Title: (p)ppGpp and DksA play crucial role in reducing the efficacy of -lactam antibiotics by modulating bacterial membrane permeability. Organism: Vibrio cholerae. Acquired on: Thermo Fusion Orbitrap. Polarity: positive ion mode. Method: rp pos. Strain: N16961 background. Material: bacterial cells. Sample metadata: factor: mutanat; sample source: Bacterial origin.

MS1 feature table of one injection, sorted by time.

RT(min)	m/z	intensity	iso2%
10.83	343.7341	1.2e4	-
10.83	687.9793	9.8e3	-
10.83	690.7347	9.3e3	-
10.83	704.4848	7.6e3	-
10.83	205.1951	7.2e3	-
10.83	702.4480	6.5e3	-
10.83	199.0941	6.4e3	-
10.83	169.1223	6.3e3	-
10.86	485.2882	1.7e4	-
10.86	675.4750	1.4e4	-
10.86	277.2164	9.9e3	-
10.86	277.2649	6.8e3	-
10.89	664.6996	1.2e4	-
10.89	397.2948	1.1e4	-
10.89	748.4424	8.8e3	-
10.92	711.9702	1.4e4	-
10.92	758.5680	1.3e4	-
10.92	678.5078	1.3e4	-
10.92	425.3622	9.9e3	-
10.92	351.2505	9.3e3	-
10.92	247.2056	6.3e3	-
10.95	824.5220	1.7e4	-
10.95	720.5166	1.2e4	-
10.95	708.4555	1.1e4	-
10.95	822.5509	9.0e3	-
10.95	383.3155	9.0e3	-
10.95	563.4648	8.4e3	-
10.95	767.5622	7.8e3	-
10.98	714.5057	1.6e4	-
10.98	775.4209	1.6e4	-
10.98	749.5343	1.4e4	-
10.98	415.1826	1.1e4	-
10.98	259.0664	1.1e4	-
10.98	686.4401	9.4e3	-
10.98	237.2213	9.0e3	-
10.98	775.5491	8.3e3	-
10.98	455.2964	8.1e3	-
11.01	480.3085	1.4e4	-
11.01	699.5945	1.4e4	-
11.01	245.0508	1.3e4	-
